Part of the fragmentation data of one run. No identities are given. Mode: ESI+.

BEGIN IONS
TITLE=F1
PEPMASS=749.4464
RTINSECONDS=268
746.4543 100
749.4457 49
747.4567 26
745.4510 16
636.3591 7
637.3644 2
689.4269 2
523.2718 2
546.3705 2
590.3497 1
545.3619 1
618.3459 1
465.3365 1
END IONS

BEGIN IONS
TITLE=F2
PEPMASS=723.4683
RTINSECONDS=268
325.1974 100
438.2886 66
173.0608 43
86.0486 39
326.2007 20
439.2908 18
297.2004 14
551.3773 8
286.1574 7
412.2357 7
483.2741 5
313.1605 5
394.2221 5
410.2923 4
END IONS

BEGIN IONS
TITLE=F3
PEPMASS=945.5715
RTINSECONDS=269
945.5714 100
832.4835 4
393.2388 2
680.4091 2
833.4905 1
591.3539 1
491.2782 1
534.3267 1
492.2847 1
510.2961 1
408.2409 1
786.4753 1
352.2098 1
309.1625 1
END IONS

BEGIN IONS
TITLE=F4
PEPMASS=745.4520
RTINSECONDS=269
745.4516 100
636.3604 3
483.2778 2
412.2349 2
195.0594 2
545.3682 2
688.4318 2
394.2222 1
95.9991 1
743.3450 1
86.0476 1
534.3203 1
637.3606 1
743.3970 1
END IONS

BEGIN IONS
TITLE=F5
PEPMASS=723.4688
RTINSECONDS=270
325.1979 100
438.2886 63
173.0609 36
86.0488 36
326.1995 18
412.2361 15
297.1992 15
439.2928 14
394.2242 12
483.2776 9
551.3757 7
195.0598 7
313.1618 7
440.2968 5
END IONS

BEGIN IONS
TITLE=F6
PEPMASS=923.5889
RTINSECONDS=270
491.2817 100
590.3537 94
679.4050 79
408.2401 62
309.1648 59
509.2934 54
608.3646 41
591.3568 38
492.2839 28
680.4083 27
281.1665 16
510.2972 16
792.4943 13
409.2453 13
END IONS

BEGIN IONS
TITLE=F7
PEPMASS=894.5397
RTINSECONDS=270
894.5386 100
747.4661 6
352.2460 3
465.3390 3
748.4702 3
892.5182 2
320.1486 2
578.4263 2
327.2138 2
239.1533 1
441.3098 1
328.2148 1
440.3066 1
483.2721 1
END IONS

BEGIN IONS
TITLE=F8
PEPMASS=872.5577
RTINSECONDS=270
327.2126 100
440.3041 80
320.1451 46
441.3065 22
553.3943 20
328.2162 20
86.0484 11
321.1493 8
214.1175 8
433.2373 8
155.0468 6
554.3961 5
299.2167 3
442.3095 3
END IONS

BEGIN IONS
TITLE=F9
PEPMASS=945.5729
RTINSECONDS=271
945.5720 100
832.4838 4
833.4987 1
680.4117 1
393.2400 1
409.2466 1
591.3609 1
492.2849 1
517.3322 1
943.4937 1
630.4244 1
309.1658 1
320.1425 1
602.4344 1
END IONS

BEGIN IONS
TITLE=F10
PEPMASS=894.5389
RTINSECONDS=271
894.5388 100
465.3364 9
352.2477 7
892.5183 6
239.1551 5
747.4611 4
320.1438 4
437.1852 3
748.4645 2
578.4258 2
891.5001 2
440.3052 2
337.2206 2
136.0378 2
END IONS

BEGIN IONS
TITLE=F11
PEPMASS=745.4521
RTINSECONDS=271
745.4516 100
437.1850 35
235.1202 8
337.2237 6
348.2145 5
461.3071 5
636.3613 4
483.2742 4
415.2044 3
195.0583 3
173.0618 3
412.2327 3
119.0443 2
86.0484 2
END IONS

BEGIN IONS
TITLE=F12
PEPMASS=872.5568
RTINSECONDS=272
327.2129 100
440.3049 86
320.1452 52
441.3093 22
328.2166 18
553.3934 17
86.0483 12
433.2381 11
437.1906 8
554.3961 7
321.1500 7
155.0463 7
870.5016 5
325.2009 5
END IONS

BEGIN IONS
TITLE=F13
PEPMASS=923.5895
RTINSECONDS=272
590.3544 100
491.2807 92
309.1655 71
509.2945 64
679.4033 63
408.2395 56
608.3671 43
576.3777 34
665.4252 30
591.3599 29
680.4086 26
492.2841 24
281.1685 20
196.0687 19
END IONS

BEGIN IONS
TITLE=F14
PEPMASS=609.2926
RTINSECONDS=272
195.0596 100
119.0453 46
135.0430 24
196.0638 9
120.0481 5
348.2153 5
337.2212 4
138.0287 3
281.1232 3
415.2032 3
136.0472 3
107.0428 3
129.0162 3
376.2119 2
END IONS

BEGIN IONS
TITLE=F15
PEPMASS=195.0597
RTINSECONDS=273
138.0295 100
195.0600 28
110.0290 21
123.0034 12
139.0325 6
83.0119 6
108.9973 3
111.0137 1
111.0327 1
END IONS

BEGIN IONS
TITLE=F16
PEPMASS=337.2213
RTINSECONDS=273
337.2216 100
309.2009 14
335.2010 10
256.0783 10
195.0605 9
152.1087 9
335.1200 7
150.0904 7
280.0741 7
180.1457 7
180.1081 6
187.0442 6
214.0639 6
79.0043 5
END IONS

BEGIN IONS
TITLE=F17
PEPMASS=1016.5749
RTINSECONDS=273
1016.5746 100
484.2777 3
483.2783 2
491.2813 2
413.2390 2
945.5383 2
597.3679 1
679.4080 1
412.2355 1
590.3505 1
588.3386 1
687.4123 1
596.3649 1
406.2243 1
END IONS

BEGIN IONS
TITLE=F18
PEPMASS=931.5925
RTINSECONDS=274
931.5931 100
929.5786 6
818.5035 3
320.1449 1
928.5490 1
666.4294 1
819.5167 1
577.3803 1
86.0492 1
478.3035 1
295.1835 1
394.2622 1
182.0907 1
505.3369 1
END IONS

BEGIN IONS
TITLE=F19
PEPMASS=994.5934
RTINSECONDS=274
483.2762 100
412.2360 53
596.3671 38
512.3061 27
394.2245 22
583.3441 21
484.2780 20
597.3678 13
513.3088 10
994.6022 10
709.4504 9
413.2371 8
399.2157 7
584.3439 6
END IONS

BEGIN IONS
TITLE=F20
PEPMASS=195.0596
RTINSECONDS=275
138.0294 100
195.0599 31
110.0290 23
123.0031 14
139.0315 6
83.0121 6
108.9969 3
111.0136 2
111.0320 1
68.9927 1
END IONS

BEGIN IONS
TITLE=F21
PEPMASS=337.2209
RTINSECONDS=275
337.2201 100
152.1082 36
311.2157 16
309.1997 14
80.9859 10
195.0619 9
95.0038 8
335.1158 8
136.0342 6
220.0774 6
335.2021 6
292.9647 6
274.9498 6
251.0882 5
END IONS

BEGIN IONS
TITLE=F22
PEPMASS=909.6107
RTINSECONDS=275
576.3748 100
295.1846 87
477.3018 84
665.4252 78
394.2606 78
495.3139 51
182.0876 50
577.3785 36
594.3859 34
666.4283 31
478.3044 22
395.2633 17
778.5115 15
296.1873 15
END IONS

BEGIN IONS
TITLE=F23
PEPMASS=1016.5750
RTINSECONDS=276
1016.5761 100
491.2804 7
665.4244 4
483.2802 4
576.3840 4
295.1842 3
590.3661 3
1013.6310 3
309.1682 3
1014.6357 3
661.3986 3
774.4852 3
408.2416 3
484.2931 3
END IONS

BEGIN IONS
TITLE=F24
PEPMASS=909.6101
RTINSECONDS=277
576.3745 100
477.3012 87
295.1848 85
665.4242 80
394.2598 76
495.3123 56
182.0878 47
594.3857 41
577.3774 35
666.4274 28
478.3048 22
395.2640 17
778.5102 15
296.1871 15
END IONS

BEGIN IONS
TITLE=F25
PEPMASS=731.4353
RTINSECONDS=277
731.4354 100
618.3477 17
619.3493 6
505.2595 2
572.3411 2
437.2674 1
620.3531 1
600.3339 1
520.3067 1
573.3438 1
324.1764 1
506.2624 1
395.2239 1
END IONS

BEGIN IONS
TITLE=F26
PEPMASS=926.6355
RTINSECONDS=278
377.1710 100
665.4268 92
576.3746 88
438.2875 69
477.3015 53
295.1847 50
325.1972 50
394.2606 49
594.3864 39
495.3119 38
666.4288 35
577.3767 30
778.5120 28
182.0874 24
END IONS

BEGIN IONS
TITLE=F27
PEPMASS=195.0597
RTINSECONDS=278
138.0293 100
195.0596 28
110.0289 23
123.0030 12
83.0117 6
139.0326 6
108.9971 3
111.0319 1
111.0138 1
68.9923 1
END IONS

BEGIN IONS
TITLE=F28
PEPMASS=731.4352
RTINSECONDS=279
731.4364 100
618.3483 18
619.3497 5
505.2580 3
572.3416 3
620.3492 1
437.2658 1
600.3425 1
506.2659 1
573.3431 1
520.3054 1
195.0604 1
487.2535 1
394.2223 1
END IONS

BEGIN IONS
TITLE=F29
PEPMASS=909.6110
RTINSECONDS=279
576.3745 100
477.3020 84
295.1849 82
665.4252 78
394.2602 68
495.3131 52
182.0880 48
594.3852 36
577.3792 34
666.4296 31
478.3050 22
496.3169 16
395.2644 16
296.1883 15
END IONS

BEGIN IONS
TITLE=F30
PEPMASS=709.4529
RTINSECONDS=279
394.2238 100
295.1482 74
465.2653 39
395.2277 28
72.0293 12
296.1494 11
157.0996 9
185.0996 9
466.2691 8
183.0837 8
366.2282 6
195.0596 6
171.0829 6
245.1639 5
END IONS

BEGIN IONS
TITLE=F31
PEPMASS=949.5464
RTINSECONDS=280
949.5463 100
947.5663 8
909.5434 4
903.5346 3
519.3526 3
320.1446 3
904.5413 2
406.2602 2
377.1720 2
293.1683 2
403.2611 2
295.1852 1
946.5702 1
325.1953 1
END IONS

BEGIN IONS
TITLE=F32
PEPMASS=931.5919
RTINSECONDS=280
931.5923 100
377.1709 8
325.1984 4
438.2888 4
378.1729 3
818.5054 3
439.2917 3
928.5610 2
86.0493 2
326.2034 2
552.3823 1
929.5675 1
666.4320 1
155.0483 1
END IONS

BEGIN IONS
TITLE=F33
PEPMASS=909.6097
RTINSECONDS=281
576.3745 100
295.1844 86
477.3010 79
665.4256 74
394.2597 71
495.3140 52
182.0876 51
577.3773 35
594.3853 35
666.4283 33
478.3045 21
395.2625 18
496.3152 16
778.5114 15
END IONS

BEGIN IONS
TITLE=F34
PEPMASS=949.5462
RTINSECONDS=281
949.5466 100
947.5688 10
909.5463 5
424.3066 4
320.1439 4
903.5339 3
403.2586 2
519.3451 2
406.2611 2
377.1692 2
910.5575 2
311.2166 2
86.0478 2
904.5281 2
END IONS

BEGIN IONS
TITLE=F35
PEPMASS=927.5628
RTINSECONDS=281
927.5616 100
377.1711 93
438.2891 66
576.3748 65
665.4263 59
325.1980 57
477.3024 41
394.2588 32
295.1846 30
495.3160 26
267.1875 23
666.4294 23
378.1751 22
577.3783 22
END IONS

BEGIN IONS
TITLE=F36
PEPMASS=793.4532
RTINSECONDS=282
793.4532 100
646.3802 20
647.3832 7
337.2582 2
320.1450 2
791.4695 2
648.3936 1
195.0573 1
342.1280 1
321.1508 1
568.3085 1
155.0471 1
455.2144 1
249.1354 1
END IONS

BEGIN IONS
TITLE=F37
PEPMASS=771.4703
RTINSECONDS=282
320.1457 100
339.2143 21
155.0475 18
321.1488 18
86.0485 16
70.0132 5
433.2382 5
452.3063 5
223.0836 4
340.2184 4
127.0471 4
166.0546 3
322.1521 2
120.0411 2
END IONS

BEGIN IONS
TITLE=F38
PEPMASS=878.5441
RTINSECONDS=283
878.5443 100
731.4750 7
876.4913 6
732.4744 4
86.0479 2
425.3110 2
311.2156 2
875.4781 2
195.0596 2
320.1435 1
321.1456 1
876.4123 1
424.3126 1
622.8839 1
END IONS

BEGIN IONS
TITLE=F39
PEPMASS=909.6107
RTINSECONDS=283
576.3738 100
295.1849 88
477.3020 87
665.4271 79
394.2605 70
182.0875 57
495.3124 57
594.3889 39
577.3789 33
478.3062 25
666.4261 22
492.2849 20
496.3177 19
309.1647 18
END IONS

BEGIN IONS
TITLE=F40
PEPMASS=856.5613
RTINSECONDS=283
311.2170 100
424.3094 93
320.1462 55
312.2206 26
425.3142 22
537.3978 18
86.0489 18
155.0462 10
433.2385 10
321.1482 10
403.1880 9
198.1216 8
538.3995 7
227.1485 6
END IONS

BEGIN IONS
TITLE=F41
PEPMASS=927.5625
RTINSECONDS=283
927.5604 100
377.1716 34
665.4241 18
325.1981 18
438.2898 16
576.3738 16
477.3047 11
267.1860 11
394.2582 10
295.1830 8
666.4283 8
182.0872 7
495.3085 7
551.3795 7
END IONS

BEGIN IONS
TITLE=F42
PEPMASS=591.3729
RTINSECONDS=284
591.3723 100
478.2834 60
365.1929 19
479.2868 14
432.2746 6
366.1955 3
195.0585 3
380.2404 2
460.2751 2
319.1852 2
480.2868 2
267.1476 2
347.1867 2
477.2975 1
END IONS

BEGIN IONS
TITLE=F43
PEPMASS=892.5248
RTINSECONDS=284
892.5255 100
745.4501 6
746.4550 2
320.1454 1
295.1851 1
182.0874 1
477.3004 1
438.2905 1
439.2938 1
747.4592 1
325.1987 1
321.1489 1
576.3740 1
237.1356 1
END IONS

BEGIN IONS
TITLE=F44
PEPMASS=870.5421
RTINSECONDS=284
438.2893 100
320.1457 94
325.1983 83
439.2926 26
551.3784 24
86.0487 19
321.1492 15
326.2009 14
155.0473 13
319.1613 11
433.2372 10
297.2010 9
552.3814 8
410.2916 6
END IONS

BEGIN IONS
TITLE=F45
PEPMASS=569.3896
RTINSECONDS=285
86.0487 100
325.1976 43
245.1634 38
195.0594 31
313.2588 21
297.2018 17
326.2007 8
184.1037 7
246.1669 7
438.2841 7
567.3243 6
566.2857 6
132.0654 6
567.2219 6
END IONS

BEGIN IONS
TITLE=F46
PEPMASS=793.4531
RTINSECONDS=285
793.4533 100
646.3796 20
791.4678 7
337.2591 7
195.0611 4
647.3796 4
548.3413 4
182.0858 3
275.1534 3
247.1566 3
477.3026 2
790.3828 2
360.2190 2
378.2279 2
END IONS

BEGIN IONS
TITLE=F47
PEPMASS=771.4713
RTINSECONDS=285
320.1458 100
339.2132 25
155.0482 23
321.1497 21
86.0492 20
452.3047 7
768.4446 7
70.0124 7
223.0813 7
454.7419 6
229.1329 6
279.1502 5
313.2530 5
768.3722 5
END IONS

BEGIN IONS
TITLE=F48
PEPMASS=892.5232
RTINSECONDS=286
892.5236 100
745.4506 8
746.4543 3
320.1469 1
439.2928 1
438.2896 1
325.1981 1
747.4583 1
326.1984 1
321.1476 1
END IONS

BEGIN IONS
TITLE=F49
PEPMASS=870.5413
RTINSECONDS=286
320.1451 100
438.2888 98
325.1975 85
439.2920 23
86.0488 20
551.3781 19
321.1490 18
326.2009 15
155.0476 12
433.2366 10
297.2000 9
552.3816 6
410.2926 5
440.2943 4
END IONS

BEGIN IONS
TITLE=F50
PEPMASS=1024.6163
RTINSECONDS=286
1024.6150 100
911.5303 2
759.4514 1
670.4045 1
571.3260 1
1022.5932 1
912.5329 1
388.2134 1
184.0446 1
760.4569 1
893.5290 1
669.4031 1
671.4058 1
487.2834 1
END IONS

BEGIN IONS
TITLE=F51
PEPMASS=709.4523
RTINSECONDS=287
366.2273 100
465.2646 41
394.2238 38
367.2315 24
466.2679 15
395.2265 12
578.3549 5
127.0848 4
155.0833 3
185.1004 3
195.0590 3
245.1641 3
368.2324 2
184.1024 2
END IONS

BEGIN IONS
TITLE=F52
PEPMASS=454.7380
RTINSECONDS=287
381.1995 100
352.6874 51
120.0404 50
381.7005 46
454.7389 33
353.1883 19
358.1940 12
382.2031 10
332.1781 9
329.6815 8
358.6932 5
349.1737 5
330.1818 4
382.7094 4
END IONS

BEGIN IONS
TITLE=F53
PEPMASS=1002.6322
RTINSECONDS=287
669.3999 100
570.3288 84
758.4492 78
388.2129 70
487.2863 67
588.3387 46
670.4030 37
687.4103 33
275.1205 30
759.4536 30
571.3325 27
488.2888 25
178.0569 16
589.3412 15
END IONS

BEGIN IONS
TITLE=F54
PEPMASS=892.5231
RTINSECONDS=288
892.5235 100
745.4512 8
746.4561 3
320.1453 2
352.2474 1
321.1477 1
747.4495 1
326.2021 1
465.3352 1
477.3002 1
182.0866 1
438.2880 1
325.1998 1
295.1852 1
END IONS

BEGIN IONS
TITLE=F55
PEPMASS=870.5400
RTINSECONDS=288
320.1452 100
438.2884 90
325.1977 79
439.2929 22
86.0486 20
551.3786 19
326.2008 17
321.1494 15
155.0474 14
297.1984 11
433.2364 9
552.3821 6
440.2951 4
410.2955 3
END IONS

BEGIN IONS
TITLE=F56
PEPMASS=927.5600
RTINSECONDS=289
927.5615 100
814.4738 3
195.0601 2
665.4272 2
320.1445 2
491.2821 2
394.2603 2
438.2903 2
815.4688 2
377.1708 2
925.5071 2
493.3297 2
295.1807 2
492.2878 2
END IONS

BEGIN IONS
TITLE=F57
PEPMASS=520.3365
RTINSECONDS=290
184.0440 100
104.0634 18
520.3375 16
185.0472 6
124.9608 6
86.0488 5
502.3265 4
258.0889 3
337.2611 2
105.0681 1
END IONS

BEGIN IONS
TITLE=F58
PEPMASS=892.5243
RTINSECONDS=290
892.5236 100
320.1455 15
235.1212 10
461.3043 9
348.2156 8
745.4515 7
462.3026 3
574.3945 3
746.4513 2
349.2060 2
155.0463 2
321.1487 2
236.1236 2
433.2363 1
END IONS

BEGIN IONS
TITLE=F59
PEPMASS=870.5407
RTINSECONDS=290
320.1456 100
325.1980 77
438.2891 76
439.2925 22
86.0488 20
551.3806 19
321.1490 17
326.1996 14
433.2379 11
155.0473 10
297.1997 9
552.3834 7
410.2938 4
223.0832 3
END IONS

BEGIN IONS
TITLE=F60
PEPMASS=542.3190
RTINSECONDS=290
483.2432 100
104.0634 26
484.2469 25
146.9463 22
542.3192 14
337.2601 12
485.2492 4
86.0490 4
338.2654 3
439.2134 2
195.0599 2
164.9607 1
105.0678 1
END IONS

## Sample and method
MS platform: impact HD
This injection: extract: 50% methanol in water; run type: medium control; time: day 0; material: ground coffee culture extract
Dataset: Paenibacillus and Pseudomonas | coffee culture | MS POS
